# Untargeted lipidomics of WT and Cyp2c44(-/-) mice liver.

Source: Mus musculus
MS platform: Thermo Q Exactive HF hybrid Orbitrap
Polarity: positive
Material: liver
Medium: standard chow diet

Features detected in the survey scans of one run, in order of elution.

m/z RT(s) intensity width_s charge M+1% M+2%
698.4554 447 3.2e6 4 1 53 -
841.5798 447 3.1e6 7 - - -
622.5045 447 2.7e6 7 1 48 18
906.5716 447 1.6e6 14 1 55 -
804.5179 447 1.5e6 5 1 47 -
568.4573 447 8.3e6 3 1 34 -
854.4987 447 2.3e6 4 1 55 -
597.4298 447 2.0e6 3 1 52 -
341.3050 447 1.8e6 5 - - -
299.2580 447 1.6e6 5 - - -
656.5092 447 1.2e6 4 - - -
465.4296 448 2.2e6 6 1 30 -
788.5229 448 2.1e6 7 - - -
496.3756 449 5.7e6 4 1 29 -
654.4585 449 4.9e6 5 - - -
507.4766 449 3.7e6 6 1 39 -
682.5265 449 3.5e6 4 1 49 -
568.5297 449 2.4e6 6 1 40 -
542.5136 449 1.4e6 9 1 35 -
854.6568 450 2.9e6 5 1 61 -
505.4609 450 2.8e6 9 1 33 -
447.2898 450 1.9e6 4 - - -
666.4949 450 1.7e6 12 1 47 -
856.5747 450 1.5e6 6 1 48 -
642.2111 450 1.1e6 3 - - -
393.3361 451 7.3e6 5 1 27 -
573.4515 451 5.7e6 27 1 40 -
810.5291 451 5.5e6 4 1 46 -
484.4717 451 5.1e6 5 1 33 -
456.4043 451 4.8e6 4 1 29 -
410.3627 451 3.8e6 5 - - -
406.3889 451 2.4e6 4 - - -
467.4455 451 2.2e6 5 - - -
387.2895 451 1.8e6 4 - - -
463.2637 451 1.8e6 4 - - -
832.5350 451 1.6e6 5 1 42 -
936.5823 451 1.5e6 4 1 57 -
333.2058 451 1.5e6 8 - - -
594.5458 451 1.3e6 7 1 42 -
361.2736 451 1.3e6 4 - - -
468.3502 452 4.6e6 4 1 33 -
554.5144 452 3.4e6 9 1 38 -
457.2708 452 2.5e6 7 1 35 -
537.4878 452 1.6e6 7 1 39 -
662.5724 452 1.3e6 63 1 38 -
441.2972 453 5.7e6 5 1 29 -
454.3888 453 4.4e6 5 1 30 -
378.2120 453 3.1e6 16 1 18 -
318.1913 453 2.7e6 73 1 16 -
362.2173 453 2.4e6 35 1 20 -
288.1805 453 1.4e6 32 - - -
346.2223 453 1.1e6 32 - - -
826.5410 454 3.7e6 5 1 55 -
326.3054 454 2.9e6 5 - - -
608.5613 454 2.2e6 6 1 36 -
309.2788 454 2.0e6 5 - - -
283.2056 455 9.4e6 4 1 22 -
539.4455 455 4.2e6 4 1 37 -
762.5083 455 3.6e6 5 1 50 -
624.4500 455 1.5e6 5 - - -
536.4672 455 1.2e6 3 - - -
606.4489 455 7.4e6 4 1 37 10
337.2737 455 6.1e6 5 1 22 -
673.4729 455 5.1e6 5 - - -
830.4981 455 4.1e6 4 1 52 -
819.5190 455 3.9e6 3 - - -
312.3261 455 3.6e6 4 - - -
788.5236 455 2.8e6 4 1 54 -
870.5508 455 2.0e6 4 1 54 -
616.4584 455 1.6e6 3 - - -
684.5423 455 1.5e6 7 1 43 -
841.5020 455 1.2e6 4 - - -
758.5351 456 2.9e6 5 1 44 -
638.5720 456 2.3e6 22 1 41 -
876.5553 456 2.0e6 3 - - -
413.8014 457 2.6e6 4 - - -
880.5150 457 2.3e6 4 - - -
470.3834 457 2.2e6 9 - - -
426.8091 457 1.9e6 5 - - -
668.5101 457 1.9e6 11 1 32 -
550.5309 457 1.1e6 3 - - -
640.4143 458 5.6e6 3 1 39 -
431.3152 458 4.9e6 10 1 31 -
592.4605 458 3.2e6 8 1 40 -
623.3872 458 2.9e6 4 1 41 -
636.4844 458 2.2e6 9 1 37 -
898.5424 458 1.7e6 3 - - -
602.4159 459 4.9e6 3 - - -
452.3728 459 2.1e6 5 - - -
682.4901 459 1.4e6 25 - - -
407.3516 459 1.1e6 4 - - -
892.6064 459 1.0e6 3 - - -
640.4759 459 9.4e6 13 - - -
816.5763 459 8.6e6 4 1 47 -
668.5463 459 7.9e6 8 1 41 -
640.5151 459 5.1e6 7 1 40 -
441.2969 459 4.4e6 4 1 26 -
784.4927 459 4.1e6 4 1 55 -
367.3180 459 3.5e6 3 - - -
696.5217 459 1.9e6 5 1 57 -
